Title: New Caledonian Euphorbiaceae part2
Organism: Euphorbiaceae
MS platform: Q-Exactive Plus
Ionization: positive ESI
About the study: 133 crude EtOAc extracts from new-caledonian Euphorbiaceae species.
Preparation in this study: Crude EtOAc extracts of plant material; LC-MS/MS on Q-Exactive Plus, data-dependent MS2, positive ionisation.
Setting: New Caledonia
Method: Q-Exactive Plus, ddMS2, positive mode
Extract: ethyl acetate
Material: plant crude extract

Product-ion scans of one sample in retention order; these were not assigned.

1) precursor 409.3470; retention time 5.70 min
95.0861 : 74; 107.0860 : 56; 109.1016 : 41; 121.1015 : 54; 149.1326 : 57; 163.1482 : 39; 175.1484 : 40; 177.1640 : 79; 203.1796 : 100; 205.1590 : 67

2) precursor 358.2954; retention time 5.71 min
60.0451 : 100; 67.0550 : 13; 69.0705 : 10; 81.0705 : 17; 83.0861 : 10; 95.0861 : 17; 102.0554 : 14; 119.0858 : 10; 262.2531 : 51; 280.2636 : 29

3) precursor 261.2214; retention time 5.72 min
67.0550 : 48; 79.0549 : 52; 81.0705 : 66; 93.0705 : 100; 95.0861 : 59; 107.0860 : 76; 121.1017 : 77; 135.1171 : 69; 243.2112 : 90; 261.2214 : 75

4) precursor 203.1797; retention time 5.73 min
81.0706 : 19; 95.0862 : 41; 105.0705 : 43; 107.0861 : 32; 109.1018 : 34; 119.0860 : 41; 133.1016 : 64; 147.1172 : 68; 161.1329 : 29; 203.1800 : 100

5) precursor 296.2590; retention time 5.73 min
67.0551 : 76; 69.0707 : 91; 81.0706 : 100; 83.0863 : 61; 93.0705 : 73; 95.0862 : 85; 107.0861 : 56; 109.1018 : 54; 135.1172 : 54; 153.1278 : 88

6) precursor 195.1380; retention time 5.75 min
67.0549 : 57; 79.0547 : 32; 81.0340 : 72; 81.0704 : 100; 91.0546 : 31; 93.0703 : 68; 95.0859 : 47; 107.0858 : 33; 133.1012 : 40; 135.1169 : 58

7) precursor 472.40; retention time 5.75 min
60.0451 : 100; 81.0704 : 6; 95.0860 : 8; 109.1015 : 8; 198.1488 : 19; 203.1795 : 7; 216.1593 : 46; 270.2790 : 6; 282.2788 : 30; 300.2899 : 18

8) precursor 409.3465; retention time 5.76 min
95.0860 : 66; 107.0860 : 56; 109.1015 : 41; 121.1015 : 54; 149.1326 : 59; 163.1483 : 38; 175.1483 : 41; 177.1639 : 73; 203.1796 : 100; 205.1589 : 66

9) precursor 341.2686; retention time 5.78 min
55.0549 : 43; 57.0706 : 27; 67.0548 : 19; 69.0705 : 100; 81.0704 : 45; 83.0860 : 71; 95.0859 : 48; 97.1016 : 50; 109.1015 : 27; 133.1013 : 21

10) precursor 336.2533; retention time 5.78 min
81.0704 : 20; 93.0703 : 20; 95.0859 : 15; 100.1124 : 24; 135.1167 : 14; 163.1118 : 15; 177.1276 : 19; 276.2320 : 22; 294.2426 : 100; 318.2429 : 15

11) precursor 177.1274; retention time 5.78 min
81.0704 : 13; 93.0703 : 20; 107.0859 : 15; 117.0701 : 8; 121.1014 : 14; 131.0855 : 9; 133.1012 : 14; 149.1324 : 9; 159.1168 : 24; 177.1274 : 100

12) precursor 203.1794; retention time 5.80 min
81.0704 : 25; 95.0859 : 52; 105.0702 : 70; 109.1014 : 48; 119.0857 : 45; 121.1014 : 23; 133.1012 : 70; 147.1168 : 98; 161.1325 : 40; 203.1794 : 100

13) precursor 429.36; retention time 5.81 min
67.0549 : 1; 69.0704 : 1; 81.0705 : 1; 95.0859 : 2; 148.1120 : 100; 149.1156 : 17; 174.1275 : 5; 191.1303 : 3; 429.3557 : 28

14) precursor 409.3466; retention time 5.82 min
95.0859 : 63; 107.0858 : 47; 109.1014 : 38; 121.1013 : 45; 149.1324 : 54; 163.1480 : 38; 175.1482 : 40; 177.1637 : 75; 203.1794 : 100; 205.1586 : 61

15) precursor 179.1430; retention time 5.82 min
67.0548 : 86; 79.0547 : 59; 81.0704 : 100; 83.0496 : 33; 91.0546 : 48; 93.0702 : 47; 95.0859 : 87; 97.0651 : 39; 119.0856 : 39; 179.1429 : 73

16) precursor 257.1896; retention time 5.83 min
107.0858 : 14; 119.0855 : 16; 121.1012 : 100; 135.0803 : 20; 145.1012 : 15; 157.1009 : 15; 173.1324 : 18; 199.1478 : 44; 213.1638 : 14; 257.1895 : 50

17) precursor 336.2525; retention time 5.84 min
67.0549 : 20; 69.0706 : 20; 81.0705 : 34; 93.0704 : 25; 95.0860 : 22; 121.1014 : 16; 166.1230 : 16; 276.2321 : 27; 294.2429 : 100; 336.2531 : 31

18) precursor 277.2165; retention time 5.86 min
67.0549 : 32; 79.0548 : 47; 81.0704 : 51; 93.0703 : 100; 95.0859 : 38; 107.0858 : 62; 121.1014 : 52; 135.1169 : 56; 235.1693 : 40; 277.2159 : 24

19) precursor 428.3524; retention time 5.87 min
81.0703 : 5; 95.0860 : 6; 148.1121 : 100; 149.1157 : 6; 174.1275 : 5; 175.1482 : 5; 190.1716 : 4; 191.1302 : 4; 203.1798 : 6; 428.3526 : 68

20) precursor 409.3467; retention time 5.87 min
95.0860 : 78; 107.0859 : 62; 109.1015 : 47; 121.1015 : 64; 149.1326 : 65; 163.1482 : 44; 175.1482 : 40; 177.1638 : 90; 203.1796 : 100; 205.1588 : 81

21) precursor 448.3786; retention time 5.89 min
55.0548 : 1; 57.0341 : 1; 57.0705 : 1; 69.0705 : 1; 83.0859 : 1; 95.0858 : 1; 148.1121 : 67; 149.1156 : 4; 150.1279 : 1; 448.3784 : 100

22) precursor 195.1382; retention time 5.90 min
67.0549 : 44; 69.0705 : 20; 79.0548 : 31; 81.0704 : 100; 93.0703 : 60; 95.0860 : 54; 107.0859 : 35; 121.1014 : 22; 135.1168 : 39; 166.9956 : 19

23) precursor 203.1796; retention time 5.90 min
81.0704 : 27; 95.0860 : 47; 105.0702 : 43; 107.0859 : 29; 109.1015 : 37; 119.0858 : 36; 133.1013 : 61; 147.1169 : 78; 161.1325 : 25; 203.1795 : 100

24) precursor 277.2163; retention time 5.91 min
67.0548 : 36; 69.0705 : 28; 79.0548 : 48; 81.0704 : 51; 93.0703 : 100; 95.0859 : 37; 107.0858 : 60; 121.1013 : 43; 135.1169 : 39; 277.2158 : 27

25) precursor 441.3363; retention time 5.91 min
95.0859 : 89; 107.0858 : 65; 109.1014 : 76; 121.1013 : 75; 133.1012 : 100; 163.1480 : 65; 173.1324 : 79; 187.1480 : 97; 203.1432 : 66; 205.1584 : 67

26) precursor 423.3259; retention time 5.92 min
95.0859 : 57; 107.0858 : 45; 109.1014 : 100; 121.1013 : 47; 187.1480 : 80; 213.1637 : 45; 227.1791 : 48; 239.1792 : 98; 241.1947 : 46; 253.1948 : 65

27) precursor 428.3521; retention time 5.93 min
67.0548 : 1; 69.0704 : 1; 81.0703 : 1; 83.0859 : 1; 95.0860 : 2; 148.1120 : 100; 149.1157 : 6; 174.1276 : 3; 191.1304 : 3; 428.3523 : 59

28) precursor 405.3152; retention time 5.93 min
95.0860 : 45; 109.1015 : 40; 149.1324 : 40; 185.1326 : 63; 187.1482 : 100; 213.1639 : 59; 227.1795 : 51; 239.1794 : 98; 253.1953 : 39; 405.3149 : 80

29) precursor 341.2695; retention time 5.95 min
55.0550 : 47; 57.0707 : 32; 67.0550 : 32; 69.0706 : 100; 81.0705 : 58; 83.0861 : 82; 95.0860 : 57; 97.1017 : 63; 109.1016 : 38; 133.1014 : 28

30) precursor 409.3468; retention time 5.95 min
95.0860 : 72; 107.0859 : 57; 109.1016 : 42; 121.1015 : 61; 149.1327 : 58; 163.1483 : 39; 175.1483 : 40; 177.1639 : 86; 203.1796 : 100; 205.1590 : 66

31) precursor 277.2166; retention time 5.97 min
67.0550 : 79; 69.0706 : 55; 79.0548 : 59; 81.0340 : 68; 81.0705 : 88; 93.0704 : 100; 95.0497 : 62; 95.0861 : 51; 107.0858 : 63; 277.2167 : 46

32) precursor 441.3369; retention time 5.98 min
95.0859 : 70; 107.0860 : 52; 109.1015 : 71; 121.1013 : 74; 133.1013 : 67; 149.1326 : 51; 153.1275 : 100; 173.1327 : 57; 187.1487 : 57; 203.1432 : 65

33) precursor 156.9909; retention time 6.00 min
74.9382 : 30; 78.9977 : 3; 92.9486 : 10; 97.0081 : 6; 106.9924 : 18; 115.9644 : 100; 116.9732 : 2; 125.0028 : 20; 133.9748 : 17; 142.0779 : 2

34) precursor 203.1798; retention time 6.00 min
84.9601 : 33; 95.0859 : 66; 105.0702 : 50; 107.0858 : 33; 109.1014 : 66; 119.0858 : 49; 133.1012 : 61; 147.1168 : 85; 161.1325 : 32; 203.1794 : 100

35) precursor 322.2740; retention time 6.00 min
60.0450 : 9; 67.0548 : 12; 79.0547 : 11; 81.0704 : 11; 93.0702 : 10; 94.0655 : 15; 95.0860 : 11; 119.0857 : 12; 262.2527 : 100; 263.2561 : 11

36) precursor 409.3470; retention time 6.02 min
95.0859 : 72; 107.0858 : 48; 109.1016 : 39; 121.1013 : 60; 149.1324 : 64; 163.1481 : 40; 175.1481 : 45; 177.1638 : 79; 203.1795 : 100; 205.1587 : 62

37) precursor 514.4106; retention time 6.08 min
60.0451 : 72; 95.0859 : 19; 102.0553 : 70; 109.1015 : 14; 198.1489 : 23; 216.1593 : 26; 258.1697 : 30; 264.2683 : 100; 282.2787 : 56; 342.3002 : 28

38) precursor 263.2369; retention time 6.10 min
67.0548 : 57; 81.0703 : 100; 93.0703 : 36; 95.0858 : 99; 109.1013 : 61; 119.0856 : 30; 121.1011 : 31; 123.1168 : 31; 133.1012 : 34; 245.2263 : 30

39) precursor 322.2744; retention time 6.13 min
60.0451 : 10; 67.0548 : 10; 81.0704 : 11; 93.0704 : 11; 94.0656 : 15; 95.0860 : 10; 96.0811 : 9; 119.0859 : 11; 121.1015 : 9; 262.2529 : 100

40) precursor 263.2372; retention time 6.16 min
67.0550 : 67; 81.0705 : 100; 83.0861 : 20; 93.0704 : 22; 95.0861 : 95; 109.1016 : 58; 121.1016 : 24; 123.1172 : 25; 133.1014 : 22; 245.2264 : 22

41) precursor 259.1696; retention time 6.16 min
133.1015 : 60; 157.1012 : 45; 159.1169 : 86; 171.1171 : 50; 173.1325 : 66; 185.1326 : 47; 199.1117 : 75; 213.1635 : 53; 229.1590 : 61; 259.1694 : 100

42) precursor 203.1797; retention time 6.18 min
81.0705 : 19; 95.0860 : 57; 105.0703 : 23; 107.0859 : 32; 109.1016 : 38; 119.0858 : 21; 133.1014 : 25; 147.1169 : 46; 161.1326 : 20; 203.1796 : 100

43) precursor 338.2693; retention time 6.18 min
67.0550 : 76; 69.0706 : 62; 81.0705 : 95; 93.0704 : 65; 95.0861 : 93; 109.1016 : 50; 121.1014 : 59; 292.2636 : 62; 296.2585 : 100; 320.2590 : 43

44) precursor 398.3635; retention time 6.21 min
60.0451 : 100; 69.0706 : 14; 81.0705 : 25; 93.0703 : 12; 95.0860 : 24; 109.1016 : 12; 121.1016 : 11; 144.1384 : 35; 280.2630 : 13; 324.3258 : 21

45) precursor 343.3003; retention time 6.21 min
81.0704 : 76; 95.0860 : 100; 107.0860 : 47; 109.1015 : 85; 121.1013 : 48; 123.1171 : 54; 135.1170 : 48; 137.1326 : 50; 149.1328 : 42; 240.2320 : 56

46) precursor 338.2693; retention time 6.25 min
63.9158 : 17; 67.0549 : 27; 69.0705 : 18; 81.0704 : 38; 83.0861 : 18; 95.0860 : 41; 121.1014 : 20; 278.2478 : 31; 292.2636 : 19; 296.2583 : 100

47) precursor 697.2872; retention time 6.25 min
487.2131 : 13; 499.2116 : 9; 517.2225 : 7; 529.2226 : 7; 545.2182 : 7; 547.2341 : 14; 591.2606 : 13; 619.2552 : 100; 620.2578 : 18; 647.2501 : 20

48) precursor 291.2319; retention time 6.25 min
67.0550 : 44; 79.0549 : 50; 81.0705 : 64; 93.0704 : 100; 95.0860 : 50; 107.0860 : 79; 121.1015 : 73; 133.1013 : 40; 135.1171 : 83; 149.1327 : 47

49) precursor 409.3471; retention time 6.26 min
95.0860 : 100; 107.0860 : 72; 109.1016 : 64; 121.1015 : 69; 149.1326 : 72; 175.1484 : 55; 177.1639 : 69; 187.1484 : 57; 189.1638 : 55; 203.1796 : 84

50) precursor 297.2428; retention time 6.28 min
57.0706 : 27; 67.0549 : 24; 69.0705 : 17; 71.0862 : 30; 81.0705 : 39; 95.0860 : 42; 109.1015 : 23; 121.1015 : 15; 169.1590 : 20; 183.1381 : 100

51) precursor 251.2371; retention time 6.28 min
57.0343 : 38; 57.0706 : 33; 67.0549 : 37; 69.0705 : 28; 71.0862 : 29; 81.0704 : 57; 83.0861 : 18; 95.0860 : 100; 109.1016 : 42; 169.1588 : 48

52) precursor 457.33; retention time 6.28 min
95.0860 : 44; 107.0859 : 35; 121.1015 : 59; 135.1169 : 35; 137.1326 : 82; 187.1483 : 70; 189.1638 : 36; 201.1638 : 34; 215.1795 : 100; 229.1952 : 48

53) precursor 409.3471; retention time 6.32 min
95.0860 : 81; 107.0859 : 60; 109.1015 : 51; 121.1014 : 62; 149.1326 : 59; 163.1482 : 49; 175.1482 : 50; 177.1639 : 94; 203.1796 : 100; 205.1588 : 69

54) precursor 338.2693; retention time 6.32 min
67.0550 : 55; 69.0705 : 57; 81.0704 : 70; 93.0701 : 56; 95.0859 : 78; 109.1015 : 45; 121.1016 : 48; 264.2676 : 42; 292.2635 : 100; 320.2585 : 55

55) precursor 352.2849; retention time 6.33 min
67.0548 : 14; 81.0704 : 17; 82.0657 : 11; 93.0703 : 10; 95.0859 : 15; 107.0856 : 11; 264.2686 : 15; 274.2524 : 14; 292.2634 : 59; 334.2740 : 100

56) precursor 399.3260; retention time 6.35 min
81.0704 : 46; 95.0859 : 100; 107.0858 : 41; 109.1014 : 48; 119.0857 : 27; 121.1013 : 49; 135.1168 : 57; 147.1168 : 34; 149.1323 : 47; 191.1794 : 57

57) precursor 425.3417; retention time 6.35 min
95.0859 : 82; 107.0858 : 54; 109.1015 : 52; 121.1014 : 59; 133.1012 : 45; 149.1325 : 53; 175.1481 : 91; 189.1638 : 63; 203.1793 : 100; 221.1535 : 70

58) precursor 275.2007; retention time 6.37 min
95.0860 : 7; 119.0858 : 9; 121.1014 : 8; 133.1012 : 7; 159.1169 : 12; 173.1327 : 9; 187.1481 : 14; 229.1952 : 100; 230.1986 : 9; 275.2004 : 10

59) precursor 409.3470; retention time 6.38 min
95.0860 : 75; 107.0860 : 58; 109.1015 : 41; 121.1015 : 59; 149.1326 : 68; 163.1483 : 43; 175.1482 : 49; 177.1639 : 96; 203.1796 : 100; 205.1588 : 75

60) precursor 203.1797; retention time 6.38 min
81.0704 : 15; 95.0861 : 36; 105.0703 : 33; 107.0859 : 24; 109.1015 : 29; 119.0858 : 40; 133.1014 : 66; 147.1169 : 58; 161.1326 : 34; 203.1797 : 100

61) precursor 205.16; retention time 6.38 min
95.0860 : 30; 107.0860 : 63; 119.0859 : 30; 121.1015 : 57; 133.1014 : 36; 145.1014 : 68; 175.1483 : 100; 177.1640 : 29; 187.1483 : 51; 205.1589 : 33

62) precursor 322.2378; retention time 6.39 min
67.0550 : 63; 81.0705 : 74; 93.0704 : 66; 95.0861 : 73; 109.1017 : 100; 114.0918 : 97; 121.1014 : 78; 133.1015 : 71; 154.1231 : 66; 159.1172 : 71

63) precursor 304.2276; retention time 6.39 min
58.0296 : 47; 100.0764 : 49; 107.0861 : 23; 114.0919 : 100; 121.1017 : 29; 135.0810 : 21; 142.1231 : 18; 171.1173 : 22; 213.1643 : 44; 255.1748 : 29

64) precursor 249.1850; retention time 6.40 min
95.0860 : 18; 107.0859 : 11; 109.1015 : 14; 119.0858 : 18; 121.1014 : 10; 133.1014 : 24; 147.1169 : 17; 161.1327 : 11; 203.1796 : 100; 204.1832 : 9

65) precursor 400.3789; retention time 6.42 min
56.0502 : 6; 60.0452 : 100; 81.0705 : 5; 83.0860 : 6; 95.0859 : 6; 144.1385 : 38; 264.2689 : 6; 270.2789 : 7; 282.2791 : 29; 300.2899 : 10

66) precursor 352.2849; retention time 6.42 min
67.0549 : 13; 81.0704 : 18; 82.0656 : 12; 93.0704 : 9; 95.0860 : 15; 264.2693 : 14; 274.2526 : 13; 292.2632 : 53; 334.2741 : 100; 335.2770 : 9

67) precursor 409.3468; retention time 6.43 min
95.0860 : 73; 107.0859 : 54; 109.1015 : 44; 121.1015 : 57; 149.1325 : 71; 163.1482 : 38; 175.1482 : 47; 177.1638 : 98; 203.1795 : 100; 205.1588 : 71

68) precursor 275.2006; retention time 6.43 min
95.0861 : 6; 107.0859 : 5; 119.0857 : 7; 121.1014 : 6; 159.1168 : 11; 173.1324 : 10; 187.1481 : 17; 229.1951 : 100; 230.1983 : 10; 275.2010 : 8

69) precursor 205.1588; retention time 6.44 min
95.0860 : 36; 107.0860 : 62; 119.0859 : 36; 121.1015 : 71; 133.1013 : 33; 145.1013 : 76; 175.1483 : 100; 177.1638 : 30; 187.1482 : 60; 205.1590 : 43

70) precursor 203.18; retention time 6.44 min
81.0705 : 17; 95.0861 : 40; 105.0704 : 35; 107.0860 : 23; 109.1016 : 31; 119.0858 : 45; 133.1013 : 60; 147.1170 : 64; 161.1326 : 29; 203.1796 : 100

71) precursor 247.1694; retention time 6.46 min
93.0703 : 22; 107.0859 : 25; 121.1014 : 22; 133.1013 : 40; 145.1012 : 48; 159.1168 : 25; 187.1482 : 100; 201.1638 : 39; 229.1588 : 51; 247.1693 : 50

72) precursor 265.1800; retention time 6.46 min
81.0704 : 16; 95.0860 : 16; 109.1015 : 16; 121.1013 : 18; 163.1481 : 17; 187.1482 : 24; 205.1588 : 100; 219.1742 : 16; 229.1588 : 13; 247.1693 : 20

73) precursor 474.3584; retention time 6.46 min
121.1014 : 11; 133.1014 : 28; 153.0910 : 11; 177.1639 : 15; 187.1483 : 48; 201.1637 : 11; 205.1589 : 100; 219.1747 : 12; 229.1584 : 11; 247.1691 : 21

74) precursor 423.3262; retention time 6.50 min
81.0704 : 24; 95.0860 : 34; 107.0860 : 21; 109.1016 : 39; 121.1015 : 28; 135.1170 : 19; 147.1171 : 20; 187.1483 : 88; 213.1638 : 32; 239.1796 : 100

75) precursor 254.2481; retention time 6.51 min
55.0551 : 29; 57.0707 : 54; 69.0706 : 85; 71.0863 : 31; 81.0705 : 35; 83.0862 : 100; 95.0861 : 34; 97.1017 : 70; 100.0762 : 29; 135.1171 : 32

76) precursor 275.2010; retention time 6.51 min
95.0860 : 5; 119.0858 : 9; 121.1014 : 7; 147.1168 : 6; 159.1169 : 12; 173.1325 : 9; 187.1483 : 15; 229.1953 : 100; 230.1987 : 8; 275.2014 : 9

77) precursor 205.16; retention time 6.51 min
95.0860 : 40; 107.0860 : 62; 113.9641 : 38; 119.0859 : 41; 121.1016 : 66; 133.1015 : 42; 145.1013 : 88; 175.1483 : 100; 187.1484 : 61; 205.1591 : 45

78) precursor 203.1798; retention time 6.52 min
69.0707 : 17; 95.0862 : 32; 105.0704 : 37; 107.0860 : 25; 109.1017 : 32; 119.0860 : 39; 133.1015 : 54; 147.1171 : 61; 161.1328 : 28; 203.1798 : 100

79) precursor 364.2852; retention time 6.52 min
67.0550 : 8; 81.0705 : 10; 91.0548 : 10; 94.0657 : 15; 95.0861 : 8; 96.0814 : 6; 105.0704 : 8; 119.0859 : 11; 262.2532 : 100; 263.2569 : 9

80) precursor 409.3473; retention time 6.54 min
95.0859 : 74; 107.0858 : 54; 109.1014 : 39; 121.1013 : 60; 149.1325 : 78; 163.1481 : 42; 175.1481 : 45; 177.1637 : 97; 203.1794 : 100; 205.1587 : 77

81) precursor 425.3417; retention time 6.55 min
95.0859 : 100; 107.0859 : 67; 109.1015 : 72; 121.1014 : 67; 133.1013 : 51; 135.1169 : 76; 147.1168 : 50; 175.1481 : 52; 189.1638 : 74; 203.1430 : 55

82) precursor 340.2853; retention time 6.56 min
60.0452 : 100; 67.0549 : 11; 69.0706 : 11; 81.0705 : 13; 84.0449 : 9; 95.0861 : 16; 102.0555 : 14; 109.1016 : 10; 262.2531 : 16; 280.2635 : 14

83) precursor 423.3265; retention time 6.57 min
95.0860 : 24; 107.0860 : 17; 109.1016 : 26; 119.0857 : 15; 121.1014 : 20; 135.1170 : 17; 187.1482 : 76; 201.1275 : 19; 213.1640 : 28; 239.1795 : 100

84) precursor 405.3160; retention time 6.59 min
95.0861 : 19; 107.0861 : 18; 133.1015 : 28; 185.1328 : 18; 187.1485 : 57; 201.1640 : 18; 213.1642 : 37; 227.1796 : 18; 239.1797 : 100; 405.3144 : 22

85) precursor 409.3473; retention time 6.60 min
95.0861 : 80; 107.0860 : 62; 109.1016 : 46; 121.1015 : 64; 149.1327 : 68; 163.1483 : 45; 175.1485 : 43; 177.1640 : 94; 203.1796 : 100; 205.1589 : 74

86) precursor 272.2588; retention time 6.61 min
55.0550 : 43; 57.0707 : 55; 69.0706 : 100; 71.0863 : 39; 81.0706 : 32; 83.0862 : 84; 95.0860 : 29; 97.1017 : 68; 109.1017 : 23; 111.1172 : 22

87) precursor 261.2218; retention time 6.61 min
67.0550 : 49; 79.0549 : 53; 81.0706 : 66; 93.0704 : 100; 95.0861 : 56; 107.0860 : 81; 121.1016 : 75; 135.1172 : 56; 243.2111 : 89; 261.2216 : 58

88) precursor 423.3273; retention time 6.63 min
95.0864 : 71; 107.0864 : 50; 109.1020 : 88; 121.1020 : 70; 133.1019 : 43; 135.1176 : 44; 203.1441 : 73; 203.1802 : 56; 217.1599 : 100; 217.1952 : 42

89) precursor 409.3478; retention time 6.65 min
95.0861 : 70; 107.0860 : 60; 109.1017 : 44; 121.1016 : 55; 149.1328 : 67; 163.1484 : 44; 175.1485 : 47; 177.1641 : 100; 203.1798 : 97; 205.1590 : 76

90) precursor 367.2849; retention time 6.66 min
67.0551 : 68; 69.0343 : 19; 69.0707 : 24; 81.0706 : 100; 83.0863 : 20; 93.0705 : 21; 95.0862 : 85; 109.1017 : 43; 121.1018 : 18; 123.1173 : 20

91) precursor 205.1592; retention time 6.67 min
95.0862 : 39; 107.0861 : 79; 113.9643 : 72; 119.0859 : 40; 121.1016 : 80; 133.1014 : 37; 145.1016 : 80; 175.1486 : 100; 187.1487 : 68; 205.1593 : 59

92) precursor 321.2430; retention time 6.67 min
67.0550 : 54; 81.0706 : 100; 93.0705 : 61; 95.0862 : 69; 105.0704 : 58; 119.0862 : 60; 133.1016 : 64; 147.1172 : 56; 219.1748 : 59; 275.2009 : 74

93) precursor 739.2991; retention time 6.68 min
117.0550 : 16; 499.2138 : 18; 517.2252 : 16; 527.2081 : 14; 545.2189 : 20; 619.2549 : 16; 633.2719 : 13; 661.2665 : 100; 662.2706 : 21; 689.2614 : 21

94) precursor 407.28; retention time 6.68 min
69.0343 : 71; 69.0706 : 61; 81.0705 : 100; 93.0705 : 59; 95.0862 : 94; 97.0289 : 81; 109.1018 : 71; 121.1017 : 61; 292.2630 : 62; 388.2837 : 67

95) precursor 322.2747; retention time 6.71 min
60.0452 : 9; 67.0550 : 11; 79.0549 : 10; 81.0705 : 12; 93.0704 : 11; 94.0656 : 15; 95.0861 : 9; 119.0859 : 11; 262.2532 : 100; 263.2565 : 9

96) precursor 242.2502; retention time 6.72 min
57.0712 : 9; 69.0712 : 2; 71.0868 : 4; 74.0613 : 5; 83.0868 : 2; 85.1026 : 2; 88.0770 : 21; 102.0927 : 13; 116.1083 : 5; 242.2501 : 100

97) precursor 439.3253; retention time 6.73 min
60.0457 : 46; 81.0713 : 45; 95.0869 : 54; 107.0869 : 40; 109.1025 : 56; 121.1025 : 40; 135.1183 : 40; 187.1499 : 37; 201.1294 : 100; 439.3304 : 56

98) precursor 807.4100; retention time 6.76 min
266.1170 : 20; 284.1278 : 11; 384.1809 : 100; 385.1842 : 27; 402.1920 : 6; 545.2664 : 12; 546.2697 : 6; 645.3198 : 24; 646.3225 : 16; 807.4073 : 36

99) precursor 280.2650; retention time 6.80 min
55.0551 : 20; 67.0551 : 68; 69.0708 : 46; 81.0707 : 100; 83.0864 : 47; 93.0706 : 24; 95.0863 : 90; 97.1020 : 31; 109.1019 : 57; 123.1175 : 28

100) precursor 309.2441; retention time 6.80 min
67.0552 : 61; 69.0708 : 55; 71.0864 : 100; 81.0707 : 77; 93.0707 : 69; 95.0864 : 50; 99.0813 : 49; 107.0862 : 48; 151.1123 : 62; 179.1438 : 43
